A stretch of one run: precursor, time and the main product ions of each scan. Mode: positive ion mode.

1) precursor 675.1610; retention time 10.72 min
<402.2724, 1000>
<409.2810, 997>
<433.2910, 904>
<438.3044, 875>
<431.2949, 806>
<447.3106, 760>
<389.2680, 689>
<547.3848, 677>
<518.3634, 646>
<491.3376, 632>
<117.0942, 611>
<375.2474, 607>
<373.7497, 588>
<402.7729, 558>
<467.8240, 556>
<505.3505, 556>
<496.3453, 545>
<380.2644, 543>
<496.8448, 535>
<489.3398, 527>
<460.3162, 515>
<380.7637, 485>
<409.7877, 485>
<371.2553, 483>
<563.3941, 476>
<373.2504, 462>
<434.2996, 460>
<343.2320, 455>

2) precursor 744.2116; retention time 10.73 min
<696.8284, 1000>
<667.8181, 707>
<177.1208, 703>
<526.3618, 657>
<381.2446, 652>
<741.1931, 628>
<410.2723, 596>
<447.3070, 587>
<740.5158, 583>
<409.2840, 579>
<505.3516, 577>
<697.1628, 558>
<740.8461, 555>
<352.2253, 546>
<186.1316, 541>
<584.3941, 508>
<621.4514, 497>
<117.0960, 488>
<468.3161, 461>
<439.2932, 454>
<438.3004, 428>
<389.2632, 415>
<460.3150, 405>
<739.5096, 403>
<158.0982, 393>
<555.3848, 381>
<439.7939, 370>
<563.3975, 365>

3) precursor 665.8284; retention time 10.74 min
<447.3109, 1000>
<389.2663, 917>
<438.3063, 891>
<409.2831, 885>
<467.3257, 876>
<505.3558, 850>
<621.4421, 832>
<563.4003, 782>
<496.3485, 760>
<438.8061, 656>
<380.2599, 550>
<175.1397, 531>
<117.0956, 528>
<331.2214, 487>
<467.8308, 472>
<663.1475, 471>
<409.7853, 460>
<525.3724, 447>
<186.1314, 433>
<496.8506, 430>
<525.8703, 371>
<390.2704, 362>
<313.2091, 337>
<429.2982, 334>
<380.7627, 316>
<400.2792, 304>

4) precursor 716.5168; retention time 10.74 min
<716.5174, 1000>
<668.1490, 91>
<667.4785, 55>
<667.8146, 54>
<668.4875, 40>
<621.4420, 31>
<696.8384, 28>
<380.2604, 27>
<679.4812, 25>
<233.1812, 22>
<322.2168, 21>
<651.4551, 21>
<668.8250, 19>
<511.3561, 17>
<563.3948, 17>
<395.2701, 17>
<424.2883, 16>
<409.2741, 16>
<175.1434, 16>
<453.3108, 16>
<697.1709, 15>
<429.3003, 15>
<467.3300, 14>
<395.7707, 14>
<453.8094, 14>
<482.8392, 14>
<361.2339, 13>
<682.2128, 13>

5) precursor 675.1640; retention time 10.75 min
<433.2945, 1000>
<389.2670, 943>
<460.3188, 916>
<518.3636, 859>
<431.2961, 850>
<447.3090, 834>
<547.3807, 792>
<438.3090, 726>
<375.2477, 721>
<409.7830, 671>
<505.3593, 660>
<489.3366, 653>
<491.3430, 599>
<518.8719, 576>
<373.2539, 524>
<351.2369, 517>
<117.0955, 492>
<371.2636, 469>
<380.7635, 465>
<671.7299, 456>
<376.2552, 444>
<576.9012, 438>
<402.2772, 431>
<563.3963, 426>
<175.1425, 413>
<233.1853, 401>
<393.2698, 401>
<468.3313, 383>

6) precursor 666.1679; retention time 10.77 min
<447.3123, 1000>
<389.2692, 879>
<505.3575, 828>
<438.3086, 800>
<467.3338, 800>
<621.4496, 749>
<563.4062, 706>
<496.3543, 682>
<409.7870, 563>
<525.3720, 560>
<380.2630, 549>
<409.2885, 497>
<117.0963, 470>
<313.2138, 463>
<331.2242, 460>
<467.8318, 439>
<506.3640, 399>
<371.2589, 386>
<438.8125, 374>
<622.4554, 368>
<380.7641, 331>
<564.4045, 316>
<351.2401, 309>
<496.8525, 305>
<186.1339, 300>
<554.3984, 284>

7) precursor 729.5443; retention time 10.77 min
<682.1645, 1000>
<682.4945, 994>
<682.8289, 701>
<475.3274, 514>
<504.3463, 478>
<409.2850, 437>
<417.2843, 409>
<563.4003, 393>
<446.3057, 392>
<438.3070, 385>
<533.3701, 357>
<438.8108, 336>
<405.2635, 309>
<447.3195, 289>
<389.2712, 287>
<504.8502, 285>
<505.3612, 263>
<388.2585, 254>
<591.4211, 253>
<621.4509, 231>
<431.3066, 228>

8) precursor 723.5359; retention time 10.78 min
<667.8242, 1000>
<667.4841, 817>
<668.1512, 539>
<446.3019, 377>
<682.1613, 345>
<682.4948, 321>
<395.2703, 302>
<533.3722, 294>
<409.2863, 286>
<117.0959, 281>
<438.3091, 264>
<504.3477, 257>
<417.2840, 243>
<380.2635, 240>
<701.8447, 233>
<621.4467, 229>
<563.4050, 218>
<467.3338, 216>
<496.3475, 214>
<389.2697, 208>
<405.2629, 208>
<505.3575, 208>
<249.1814, 202>
<525.3673, 202>
<668.4892, 202>
<701.5056, 196>
<388.2629, 190>
<417.7882, 189>

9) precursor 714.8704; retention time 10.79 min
<667.8209, 1000>
<667.4875, 913>
<668.1554, 615>
<668.4897, 283>
<482.3381, 203>
<511.3648, 195>
<419.2802, 175>
<711.8569, 172>
<453.3191, 165>
<361.2393, 156>
<467.3326, 151>
<409.2841, 148>
<540.3801, 146>
<447.3186, 144>
<380.2612, 136>
<117.0949, 122>
<496.3580, 121>
<371.2616, 117>
<389.2720, 117>
<651.4569, 111>
<525.3782, 110>
<569.9070, 108>
<511.8647, 107>
<709.5098, 104>
<583.4254, 103>
<668.8238, 103>
<438.3121, 102>
<712.1746, 102>

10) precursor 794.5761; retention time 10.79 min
<794.5765, 1000>
<745.8741, 84>
<746.2053, 71>
<745.5399, 50>
<716.5237, 46>
<667.4811, 44>
<668.1550, 41>
<716.8556, 33>
<682.5017, 33>
<682.1662, 32>
<730.8618, 32>
<746.5480, 31>
<716.1869, 28>
<667.8120, 27>
<583.4115, 26>
<409.2893, 25>
<682.8356, 25>
<746.8948, 24>
<425.2795, 24>
<526.8796, 24>
<717.5230, 24>
<406.2662, 23>
<482.3429, 23>
<366.2345, 23>
<338.2106, 22>
<702.1736, 22>
<735.5487, 22>
<219.1725, 21>

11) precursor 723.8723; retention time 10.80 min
<667.4875, 1000>
<667.8220, 875>
<668.1562, 760>
<682.1674, 351>
<668.4881, 274>
<446.3067, 264>
<467.3293, 231>
<388.2635, 216>
<682.4937, 208>
<504.3504, 185>
<533.3744, 183>
<721.8517, 177>
<475.3270, 167>
<380.2629, 165>
<702.1827, 164>
<467.8352, 162>
<424.7937, 159>
<389.2729, 158>
<463.3124, 155>
<117.0976, 152>
<359.2405, 146>
<417.2925, 144>
<409.2895, 137>
<175.1420, 134>
<447.3160, 131>
<214.8082, 128>
<583.4290, 128>
<701.8494, 125>

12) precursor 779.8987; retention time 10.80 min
<779.9014, 1000>
<731.1953, 242>
<731.5380, 226>
<667.4868, 163>
<730.8589, 153>
<731.8646, 109>
<667.8177, 86>
<668.1577, 72>
<732.2025, 54>
<679.4867, 46>
<716.5277, 38>
<716.1992, 35>
<475.8340, 34>
<417.2767, 33>
<668.4917, 33>
<716.8522, 31>
<621.4704, 30>
<511.3529, 29>
<506.3393, 29>
<591.4136, 29>
<593.4156, 28>
<732.0055, 27>
<446.3053, 26>
<592.4109, 25>
<453.3148, 25>
<343.2416, 25>
<395.2720, 23>
<419.2850, 23>

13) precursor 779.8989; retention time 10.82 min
<779.9009, 1000>
<731.1990, 94>
<667.8187, 77>
<731.5331, 67>
<731.8689, 64>
<730.8641, 52>
<716.5344, 36>
<668.1592, 34>
<667.4880, 31>
<716.1945, 27>
<504.3460, 27>
<186.1326, 25>
<733.5165, 24>
<99.0848, 24>
<446.3063, 23>
<732.1972, 23>
<151.0930, 23>
<103.0809, 22>
<424.2967, 22>
<175.1458, 22>
<439.2973, 21>
<467.3272, 21>
<447.3135, 21>
<388.2681, 21>
<774.4040, 21>
<117.0919, 20>
<533.8806, 20>
<233.1909, 20>

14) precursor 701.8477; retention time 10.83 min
<701.8466, 1000>
<447.3134, 33>
<682.4963, 32>
<489.3456, 29>
<389.2690, 25>
<409.2805, 25>
<431.3019, 24>
<467.3341, 22>
<682.1616, 20>
<117.1018, 20>
<679.4990, 18>
<682.8304, 18>
<402.2828, 18>
<563.4003, 18>
<371.2614, 17>
<549.3798, 17>
<157.1305, 16>
<665.4818, 15>
<489.8416, 15>
<103.0804, 14>
<505.3578, 14>
<380.2608, 14>
<668.1531, 14>
<431.8011, 14>
<496.3576, 14>
<525.3682, 14>
<460.8189, 13>
<621.4474, 13>

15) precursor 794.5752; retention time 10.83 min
<794.5755, 1000>
<667.4704, 57>
<667.8156, 44>
<197.1256, 43>
<447.3147, 32>
<144.0847, 32>
<716.8532, 31>
<716.5294, 31>
<433.3148, 30>
<599.4190, 29>
<746.5392, 28>
<731.1890, 28>
<519.3621, 26>
<460.3294, 25>
<117.0979, 24>
<716.1866, 24>
<745.8751, 24>
<746.8830, 24>
<701.5231, 24>
<712.5019, 23>
<702.1882, 23>
<769.5362, 23>
<750.2141, 22>
<233.1840, 22>
<701.4823, 22>
<563.4047, 22>
<779.5745, 21>
<367.2370, 21>

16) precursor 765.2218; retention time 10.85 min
<765.2243, 1000>
<716.5219, 245>
<716.8561, 108>
<717.1876, 79>
<716.1862, 58>
<419.2804, 36>
<540.3724, 26>
<467.3316, 24>
<701.8448, 21>
<555.4017, 21>
<717.5173, 21>
<667.8152, 20>
<410.2780, 20>
<388.2581, 19>
<438.8053, 19>
<460.3262, 19>
<731.1860, 19>
<762.5786, 19>
<745.8741, 18>
<417.2787, 18>
<438.2984, 18>
<453.3092, 17>
<491.3419, 17>
<667.4825, 17>
<361.2343, 16>
<702.1665, 16>
<347.2152, 16>
<526.3779, 16>

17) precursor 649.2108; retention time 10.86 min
<649.2105, 1000>
<620.4395, 92>
<186.1404, 91>
<374.2520, 85>
<645.7265, 85>
<108.0965, 79>
<475.3324, 75>
<447.3113, 74>
<395.7858, 71>
<423.2116, 66>
<468.3165, 66>
<606.4756, 65>
<129.1015, 65>
<399.1401, 62>
<647.4642, 61>
<449.2870, 60>
<562.4195, 60>
<216.1559, 59>
<232.1363, 58>
<562.0444, 58>
<625.4062, 58>
<438.3207, 57>

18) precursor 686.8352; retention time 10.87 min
<686.8337, 1000>
<667.4879, 144>
<667.8211, 86>
<668.1603, 64>
<447.3120, 43>
<668.4832, 31>
<683.4857, 29>
<680.4975, 27>
<563.4058, 23>
<683.1837, 23>
<505.3566, 22>
<389.2738, 22>
<233.1887, 21>
<621.4503, 21>
<409.2881, 21>
<350.7361, 19>
<409.7793, 18>
<387.2556, 17>
<351.2442, 17>
<525.3778, 17>
<329.2146, 16>
<175.1404, 16>
<117.0942, 16>
<173.1232, 16>
<438.3182, 16>
<467.3317, 16>
<679.4970, 16>
<496.8563, 16>

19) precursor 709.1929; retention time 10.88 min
<667.4850, 1000>
<667.8251, 912>
<686.8368, 887>
<117.0956, 722>
<707.4991, 722>
<687.1671, 695>
<424.2940, 685>
<453.3134, 655>
<425.3000, 654>
<668.1515, 632>
<482.3346, 630>
<707.1711, 592>
<402.2762, 523>
<438.3087, 481>
<447.3147, 478>
<511.3587, 451>
<366.2426, 434>
<419.2870, 432>
<687.5020, 412>
<540.8845, 411>
<433.2956, 387>
<351.2453, 383>
<313.2156, 356>
<175.1468, 335>
<540.3797, 335>
<431.3079, 321>
<371.2602, 317>
<518.3658, 317>

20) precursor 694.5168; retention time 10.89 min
<402.2787, 1000>
<438.3096, 960>
<433.2983, 958>
<389.2706, 897>
<431.3010, 850>
<460.8259, 818>
<489.3446, 812>
<431.7985, 781>
<467.3297, 765>
<375.2585, 736>
<518.3696, 691>
<117.0956, 686>
<380.2723, 630>
<460.3217, 623>
<467.8341, 604>
<692.4984, 602>
<679.4996, 599>
<489.8456, 586>
<668.1612, 578>
<668.4854, 570>
<157.1260, 530>
<496.3559, 530>
<380.7645, 512>
<496.8534, 507>
<491.3480, 493>
<447.3145, 488>
<342.2392, 475>
<605.4301, 475>

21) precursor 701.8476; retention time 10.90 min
<701.8478, 1000>
<409.2873, 19>
<431.2992, 13>
<447.3119, 11>
<679.4943, 10>
<621.4528, 10>
<433.3027, 10>
<665.4767, 10>
<518.3687, 9>
<563.4040, 9>
<431.8052, 9>
<489.3452, 8>
<460.3233, 7>
<373.2582, 7>
<438.3075, 7>
<467.3327, 7>
<576.4117, 7>
<467.8364, 7>
<375.2563, 7>
<409.7894, 6>
<517.3654, 6>
<666.4869, 6>
<699.0195, 6>
<491.3397, 6>
<380.2681, 6>
<186.1339, 6>

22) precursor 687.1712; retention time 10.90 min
<687.1711, 1000>
<667.4870, 51>
<667.8207, 39>
<409.2898, 28>
<554.4017, 25>
<685.4767, 25>
<447.3152, 24>
<621.4485, 21>
<438.3088, 19>
<467.3346, 19>
<505.3578, 18>
<389.2727, 17>
<496.3600, 17>
<186.1315, 17>
<525.3801, 16>
<175.1421, 15>
<380.2665, 14>
<680.4993, 14>
<380.7673, 14>
<409.7824, 13>
<563.4059, 13>
<496.8530, 12>
<313.2166, 12>
<668.4818, 12>
<495.3439, 11>
<233.1888, 11>
<603.4348, 11>
<117.0969, 11>

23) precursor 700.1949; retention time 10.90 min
<696.9930, 1000>
<117.0963, 812>
<621.4466, 754>
<375.2516, 750>
<696.7529, 690>
<380.2663, 684>
<489.3377, 629>
<402.2801, 605>
<549.3885, 583>
<697.2478, 583>
<431.2988, 581>
<447.3149, 548>
<433.3001, 530>
<438.3120, 513>
<467.3326, 508>
<460.3264, 471>
<679.4918, 471>
<409.2903, 464>
<389.2724, 443>
<344.2325, 433>
<505.3622, 426>
<373.2541, 422>
<491.3455, 421>
<438.8120, 416>
<186.1326, 414>
<665.4781, 406>
<351.2417, 404>
<518.3670, 360>

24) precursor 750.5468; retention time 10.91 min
<750.5472, 1000>
<702.1820, 116>
<701.5131, 95>
<701.8442, 80>
<702.8438, 50>
<702.5170, 33>
<504.8523, 23>
<447.3159, 21>
<463.3142, 20>
<117.0959, 19>
<695.4951, 16>
<730.8600, 16>
<395.7834, 15>
<679.5042, 15>
<408.2808, 15>
<708.0139, 15>
<175.1424, 15>
<389.2649, 15>
<701.1984, 15>
<97.0695, 14>
<482.3343, 14>
<719.5315, 14>
<335.2294, 14>
<409.2941, 14>
<475.3334, 14>
<518.3687, 14>
<747.7911, 14>
<380.7667, 13>

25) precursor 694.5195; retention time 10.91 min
<460.3256, 1000>
<402.2821, 980>
<460.8235, 634>
<431.3018, 626>
<409.2857, 601>
<467.3292, 559>
<117.0956, 536>
<438.3099, 527>
<447.3113, 505>
<518.3695, 458>
<491.3452, 448>
<175.1428, 426>
<489.3448, 419>
<380.2676, 414>
<389.2707, 414>
<496.3557, 361>
<668.1518, 354>
<433.2977, 339>
<489.8488, 339>
<448.3160, 334>
<525.3746, 328>
<373.2568, 311>
<605.4381, 304>
<375.2544, 297>
<431.8036, 297>
<166.1414, 290>
<665.4769, 281>
<518.8724, 274>

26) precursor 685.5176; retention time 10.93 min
<682.4974, 1000>
<447.3152, 817>
<438.8140, 693>
<438.3091, 645>
<679.4932, 619>
<389.2743, 594>
<409.2890, 549>
<496.3534, 535>
<467.3354, 534>
<563.4084, 496>
<525.3755, 456>
<117.0975, 447>
<621.4498, 426>
<186.1346, 358>
<448.3119, 351>
<505.3571, 348>
<682.8288, 320>
<554.8942, 311>
<683.1624, 291>
<175.1428, 290>
<371.2549, 274>
<380.2638, 271>
<681.9748, 264>
<371.7596, 249>
<331.2261, 247>
<351.2400, 245>
<467.8306, 239>

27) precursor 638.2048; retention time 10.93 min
<638.2032, 1000>
<563.4052, 161>
<467.8329, 134>
<554.3942, 112>
<497.3452, 107>
<393.1228, 98>
<461.3412, 98>
<306.7003, 94>
<409.2748, 92>
<89.0624, 90>
<533.8795, 87>
<463.3075, 86>
<389.2459, 85>
<431.8032, 85>
<629.8500, 85>
<284.0295, 84>
<186.1300, 82>
<403.7654, 82>
<525.3555, 82>
<504.3682, 81>
<577.3854, 80>
<415.9519, 79>
<482.3267, 79>
<498.3278, 79>
<574.4235, 79>
<635.7059, 79>
<455.9809, 78>
<555.3823, 78>

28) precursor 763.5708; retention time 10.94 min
<716.5217, 1000>
<760.2122, 641>
<410.2845, 503>
<409.2864, 490>
<381.2550, 479>
<468.3218, 471>
<716.8618, 464>
<389.2704, 458>
<717.1992, 428>
<468.8222, 419>
<759.8718, 413>
<438.3067, 393>
<526.3653, 393>
<760.5503, 393>
<447.3124, 378>
<359.2419, 359>
<179.1267, 341>
<244.1775, 324>
<391.2583, 309>
<439.2949, 309>
<431.3029, 303>
<555.3889, 303>
<497.3504, 292>
<679.4982, 292>
<737.5413, 287>
<438.8104, 283>
<496.3448, 281>
<352.2374, 276>

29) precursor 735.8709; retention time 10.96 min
<735.8707, 1000>
<687.1735, 203>
<687.5082, 168>
<686.8353, 141>
<687.8372, 94>
<716.1824, 54>
<438.3129, 45>
<716.5221, 42>
<87.0495, 42>
<482.3337, 40>
<688.1743, 38>
<482.8386, 37>
<419.2849, 35>
<453.3172, 33>
<389.2675, 30>
<686.5074, 30>
<186.1327, 30>
<117.0925, 30>
<147.1072, 30>
<524.3646, 29>
<696.9922, 28>
<172.1148, 27>
<99.0845, 27>
<716.2327, 27>
<477.3213, 26>
<718.9990, 26>
<115.0818, 25>
<438.8087, 25>

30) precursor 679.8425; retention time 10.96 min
<467.3310, 1000>
<409.2879, 922>
<380.2664, 750>
<447.3162, 716>
<496.3546, 707>
<409.7936, 602>
<438.3118, 594>
<117.0967, 565>
<380.7668, 565>
<505.3585, 541>
<389.2727, 497>
<313.2148, 480>
<458.3284, 423>
<175.1436, 419>
<496.8539, 409>
<233.1874, 407>
<583.4252, 404>
<467.8356, 393>
<525.3743, 383>
<438.8087, 376>
<351.7421, 328>
<525.8818, 324>
<342.2438, 316>
<351.2386, 312>
<429.2993, 293>
<342.7328, 290>
<371.2588, 285>
<445.2988, 272>

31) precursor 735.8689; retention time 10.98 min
<735.8691, 1000>
<687.1679, 138>
<687.5027, 136>
<686.8358, 117>
<687.8381, 70>
<453.3107, 28>
<688.1675, 27>
<419.2847, 24>
<409.2899, 23>
<685.9716, 22>
<447.3194, 21>
<424.2924, 20>
<115.0824, 20>
<409.7864, 19>
<505.3662, 18>
<716.1780, 18>
<512.3663, 18>
<380.2585, 17>
<651.4622, 17>
<687.3818, 17>
<511.3620, 17>
<313.2153, 16>
<395.2719, 16>
<716.8554, 16>
<716.5140, 15>
<482.8417, 15>
<438.3117, 15>
<424.8035, 14>

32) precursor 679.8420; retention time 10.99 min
<438.3107, 1000>
<409.2864, 956>
<467.3303, 785>
<389.2699, 684>
<525.3779, 665>
<380.2641, 625>
<117.0961, 596>
<447.3148, 553>
<467.8327, 520>
<496.3553, 505>
<505.3558, 499>
<496.8558, 494>
<351.2426, 416>
<342.2350, 413>
<380.7650, 398>
<371.2556, 392>
<621.4520, 391>
<563.4043, 388>
<525.8824, 384>
<175.1418, 349>
<583.4196, 344>
<313.2105, 343>
<157.1119, 339>
<438.8108, 333>
<554.8938, 326>
<495.3427, 316>
<409.7874, 288>
<503.3427, 279>

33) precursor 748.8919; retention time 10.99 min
<701.8416, 1000>
<702.1765, 768>
<701.5078, 690>
<702.5145, 333>
<447.3192, 292>
<446.3031, 267>
<496.3501, 254>
<351.2413, 240>
<533.3657, 240>
<504.3542, 218>
<409.2919, 216>
<417.2881, 203>
<505.3595, 203>
<475.3281, 197>
<702.8478, 196>
<417.7853, 195>
<686.8246, 191>
<389.2715, 186>
<745.8703, 185>
<491.3361, 181>
<438.8138, 179>
<504.8487, 179>
<483.3353, 174>
<562.4052, 170>
<745.5396, 169>
<680.4927, 167>
<438.3037, 166>
<402.7747, 165>

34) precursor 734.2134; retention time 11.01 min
<687.1664, 1000>
<686.8291, 844>
<687.4962, 604>
<687.8346, 250>
<453.3126, 133>
<424.2881, 123>
<438.3070, 106>
<688.1657, 96>
<731.1935, 95>
<438.8072, 92>
<511.3585, 87>
<447.3137, 86>
<731.5228, 83>
<371.2588, 83>
<482.3319, 83>
<175.1425, 77>
<380.2598, 75>
<535.3721, 73>
<730.8614, 73>
<593.4160, 72>
<709.5011, 70>
<409.7931, 67>
<679.4869, 67>
<554.3937, 66>
<389.2673, 64>
<651.4595, 63>
<505.3581, 62>
<453.8215, 61>

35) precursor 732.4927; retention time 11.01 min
<687.1671, 1000>
<686.8311, 794>
<687.4998, 686>
<687.8350, 308>
<482.3350, 133>
<688.1683, 121>
<453.3147, 108>
<453.8158, 102>
<424.2908, 100>
<730.8665, 99>
<525.3700, 98>
<447.3136, 88>
<175.1395, 87>
<361.2358, 83>
<438.3079, 80>
<380.2581, 80>
<371.2509, 70>
<186.1309, 69>
<496.3545, 68>
<460.3181, 68>
<651.4584, 68>
<322.2174, 66>
<424.7890, 63>
<477.3228, 61>
<723.5153, 60>
<478.3268, 60>
<540.3769, 59>
<482.8359, 58>

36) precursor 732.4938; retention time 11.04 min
<687.1625, 1000>
<687.5002, 949>
<686.8308, 877>
<687.8339, 371>
<453.3088, 150>
<424.2929, 147>
<467.3302, 143>
<496.8548, 135>
<117.0965, 125>
<186.1325, 118>
<688.1713, 112>
<380.2596, 109>
<511.8563, 108>
<535.3671, 108>
<563.4044, 104>
<395.2677, 101>
<409.2871, 97>
<482.8353, 97>
<554.3959, 96>
<424.7957, 96>
<518.3615, 95>
<482.3358, 93>
<357.2376, 91>
<547.3973, 88>
<331.2295, 85>
<505.3609, 82>
<157.1110, 78>
<409.7833, 77>

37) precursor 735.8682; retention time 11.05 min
<735.8680, 1000>
<687.1682, 56>
<687.5048, 44>
<686.8318, 34>
<482.3333, 25>
<687.8379, 23>
<467.3269, 21>
<688.1670, 15>
<453.8210, 14>
<511.3581, 14>
<447.3120, 13>
<505.3558, 13>
<496.3498, 12>
<419.2794, 12>
<395.2706, 11>
<438.3096, 11>
<511.8570, 11>
<453.3184, 11>
<117.0955, 11>
<361.2367, 11>
<734.0069, 11>
<709.5030, 10>
<409.2874, 10>
<438.8148, 10>
<733.2607, 10>
<733.5198, 9>
<429.3043, 9>
<554.3974, 9>

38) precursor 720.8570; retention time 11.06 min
<720.8562, 1000>
<701.5107, 59>
<702.1722, 55>
<438.3064, 50>
<409.2863, 46>
<467.3317, 45>
<402.2794, 43>
<233.1841, 32>
<432.3049, 30>
<108.0908, 30>
<701.8256, 29>
<718.4959, 27>
<661.4868, 27>
<719.2562, 27>
<496.3463, 26>
<179.1240, 26>
<431.2887, 26>
<518.3634, 25>
<563.4023, 25>
<175.1396, 25>
<373.2520, 24>
<717.5308, 23>
<460.3219, 23>
<685.7390, 23>
<409.7912, 23>
<331.2223, 22>
<666.4755, 22>
<716.8604, 21>

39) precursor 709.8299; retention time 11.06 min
<687.1671, 1000>
<686.8335, 938>
<687.5028, 789>
<687.8361, 379>
<706.8500, 294>
<706.5114, 162>
<707.5051, 146>
<706.1781, 116>
<707.1801, 93>
<707.7507, 67>
<688.1679, 66>
<707.9965, 64>
<705.8351, 57>
<687.2421, 53>
<688.4973, 53>
<380.2642, 48>
<708.2618, 46>
<402.2795, 46>
<687.7459, 42>
<688.8528, 42>
<706.4493, 41>
<313.2109, 40>
<676.9645, 39>
<273.6972, 39>
<447.3242, 39>
<525.3805, 37>
<707.8486, 37>
<438.3062, 36>

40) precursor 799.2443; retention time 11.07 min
<799.2445, 1000>
<686.8311, 144>
<750.8787, 143>
<687.1653, 136>
<687.4947, 122>
<750.5430, 112>
<750.2072, 104>
<751.2165, 64>
<736.1985, 63>
<735.8727, 56>
<735.5204, 52>
<490.3304, 46>
<796.8945, 46>
<687.8287, 45>
<477.3260, 44>
<497.3425, 42>
<410.2725, 40>
<468.3292, 38>
<496.3468, 37>
<467.3247, 36>
<438.3052, 36>
<522.3956, 34>
<751.5546, 34>
<719.6128, 33>
<526.3493, 32>
<606.4206, 31>
<607.4383, 31>
<796.5748, 31>

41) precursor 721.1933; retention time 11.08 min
<721.1926, 1000>
<438.3092, 27>
<409.2812, 24>
<701.8412, 23>
<447.3168, 22>
<99.0839, 21>
<607.4331, 20>
<186.1345, 19>
<313.2135, 18>
<460.3237, 18>
<563.4030, 17>
<467.8261, 17>
<431.2948, 16>
<564.4049, 16>
<718.7599, 15>
<431.8043, 15>
<373.7585, 15>
<460.8258, 15>
<576.4080, 15>
<496.3590, 15>
<497.8564, 14>
<547.3976, 14>
<702.1768, 14>
<718.8557, 14>
<701.5093, 13>
<719.0032, 13>
<389.2644, 13>
<342.2424, 13>

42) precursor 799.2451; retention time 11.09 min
<799.2422, 1000>
<687.1671, 97>
<750.5475, 84>
<686.8374, 57>
<687.5025, 43>
<687.8257, 38>
<750.2117, 36>
<735.8694, 36>
<607.4307, 34>
<721.1899, 33>
<548.3889, 32>
<453.3295, 30>
<751.5364, 29>
<525.3834, 29>
<447.3110, 25>
<735.5350, 25>
<389.2719, 23>
<402.8134, 23>
<719.5283, 23>
<345.2225, 23>
<736.5248, 23>
<432.2954, 22>
<701.4958, 21>
<688.1664, 21>
<750.6645, 21>
<741.8666, 20>
<221.0078, 20>
<299.1951, 20>

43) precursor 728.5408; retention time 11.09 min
<686.8340, 1000>
<687.1624, 895>
<687.5029, 482>
<424.2903, 410>
<366.2490, 335>
<453.3087, 296>
<419.2764, 276>
<726.5215, 274>
<482.3347, 270>
<395.2629, 249>
<438.3103, 246>
<424.7886, 238>
<477.3217, 217>
<402.2800, 216>
<117.0955, 211>
<540.3799, 201>
<351.2352, 199>
<496.3496, 195>
<361.2344, 193>
<380.2709, 188>
<380.7639, 187>
<687.8337, 186>
<255.1688, 182>
<395.7705, 179>
<706.1725, 177>
<726.2491, 175>
<373.2528, 172>
<511.8623, 168>

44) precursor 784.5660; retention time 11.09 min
<784.5690, 1000>
<736.2036, 243>
<735.8689, 187>
<735.5311, 117>
<736.5341, 103>
<569.4016, 46>
<736.8657, 44>
<468.3253, 43>
<737.1965, 43>
<737.5323, 42>
<315.2045, 35>
<687.1732, 35>
<686.8328, 33>
<687.5032, 31>
<782.6249, 30>
<419.2854, 25>
<475.8233, 25>
<395.2724, 24>
<446.3149, 24>
<315.2292, 23>
<735.7931, 23>
<768.9393, 22>
<410.2800, 21>
<687.8419, 21>
<540.3965, 21>
<746.9924, 21>
<175.1424, 20>
<446.0490, 20>

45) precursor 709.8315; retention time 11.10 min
<687.1652, 1000>
<706.8494, 779>
<686.8323, 706>
<706.5162, 670>
<687.5013, 597>
<706.1787, 470>
<687.8384, 274>
<707.1867, 241>
<707.5187, 207>
<688.1722, 72>
<409.2860, 66>
<489.3414, 66>
<467.3356, 56>
<708.0015, 55>
<438.2961, 54>
<707.8434, 53>
<460.3131, 52>
<431.7997, 51>
<607.4329, 50>
<621.4316, 50>
<707.7488, 48>
<576.4333, 46>
<402.7735, 45>
<431.2974, 45>
<686.9204, 45>
<317.2076, 44>
<389.2740, 42>
<524.3701, 42>

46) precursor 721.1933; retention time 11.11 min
<721.1940, 1000>
<438.3099, 19>
<380.2656, 17>
<433.2968, 16>
<489.3431, 16>
<402.2845, 14>
<431.3006, 14>
<373.2556, 14>
<467.3307, 14>
<447.3112, 14>
<701.5117, 14>
<460.3249, 13>
<621.4479, 13>
<438.8045, 13>
<496.3501, 12>
<518.3695, 12>
<409.2852, 11>
<99.0848, 11>
<549.3846, 11>
<496.8596, 11>
<389.2690, 10>
<665.4747, 10>
<679.4920, 10>
<505.3593, 10>
<489.8419, 9>

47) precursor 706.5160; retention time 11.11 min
<706.5161, 1000>
<686.8301, 215>
<687.1634, 175>
<687.5001, 105>
<687.8319, 42>
<467.3306, 39>
<157.1337, 36>
<438.3100, 34>
<389.2676, 34>
<496.3599, 33>
<117.0982, 32>
<115.0812, 28>
<409.7838, 28>
<679.4905, 27>
<233.1817, 26>
<409.2817, 25>
<525.3825, 23>
<380.2672, 23>
<526.3831, 22>
<674.9911, 22>
<429.2996, 22>
<688.1635, 21>
<387.2519, 21>
<563.3945, 20>
<342.2363, 20>
<447.3157, 19>
<622.4442, 19>
<467.8252, 19>

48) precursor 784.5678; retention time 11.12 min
<784.5680, 1000>
<735.8677, 146>
<736.2013, 101>
<735.5416, 98>
<736.5377, 35>
<736.8765, 31>
<375.2538, 30>
<706.8483, 28>
<439.2976, 27>
<496.3673, 26>
<721.1844, 26>
<351.2395, 25>
<424.7907, 24>
<525.3585, 24>
<350.2340, 23>
<333.2142, 23>
<496.8418, 22>
<714.5032, 22>
<720.5231, 21>
<737.1871, 21>
<453.3155, 21>
<175.1383, 20>
<417.2784, 19>
<679.4908, 19>
<482.3266, 19>
<409.7961, 18>
<446.3067, 18>
<447.3046, 18>

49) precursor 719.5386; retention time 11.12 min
<438.3107, 1000>
<716.5233, 912>
<402.2777, 797>
<375.2497, 771>
<460.3259, 730>
<431.2991, 720>
<402.7826, 718>
<389.2689, 651>
<117.0966, 634>
<518.3690, 599>
<489.3424, 597>
<467.3306, 595>
<447.3124, 582>
<380.2653, 547>
<115.0809, 526>
<505.3592, 515>
<179.1226, 504>
<380.7585, 491>
<438.8088, 479>
<563.3989, 470>
<634.4596, 448>
<157.1125, 446>
<466.3246, 440>
<549.3828, 433>
<518.8702, 429>
<344.2315, 427>
<373.2542, 405>
<409.7864, 388>

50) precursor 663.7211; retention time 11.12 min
<663.7242, 1000>
<548.8738, 182>
<409.7819, 168>
<411.2682, 156>
<556.3657, 149>
<117.0977, 139>
<215.1575, 134>
<442.2909, 132>
<554.4012, 129>
<429.3008, 118>
<635.5378, 113>
<89.0639, 112>
<410.2945, 110>
<614.9307, 109>
<578.3864, 104>
<595.4087, 104>
<221.1468, 103>
<629.1440, 103>
<439.7915, 101>
<647.7695, 101>
<660.0106, 101>

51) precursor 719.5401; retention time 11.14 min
<431.3004, 1000>
<447.3157, 680>
<438.3080, 658>
<409.2871, 630>
<679.4944, 604>
<489.3430, 600>
<460.3199, 553>
<621.4510, 550>
<380.2664, 519>
<460.8282, 492>
<518.3681, 492>
<525.3781, 484>
<467.3315, 464>
<665.4766, 445>
<373.2532, 444>
<117.0970, 414>
<438.8122, 406>
<716.5161, 396>
<554.3999, 370>
<433.2971, 361>
<351.2475, 340>
<525.8779, 340>
<402.2800, 339>
<492.3553, 337>
<375.2505, 335>
<431.8051, 335>
<605.4290, 335>
<716.8548, 332>

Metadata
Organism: Mus musculus
Mass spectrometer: maXis
Study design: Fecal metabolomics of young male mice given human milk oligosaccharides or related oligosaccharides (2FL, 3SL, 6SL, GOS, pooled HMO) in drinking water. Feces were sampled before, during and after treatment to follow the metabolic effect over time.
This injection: method: C18 reverse phase, positive ESI LC-MS/MS; treatment stage: Post-treatment; treatment: 6SL in drinking water; time: day after treatment: d8; material: feces
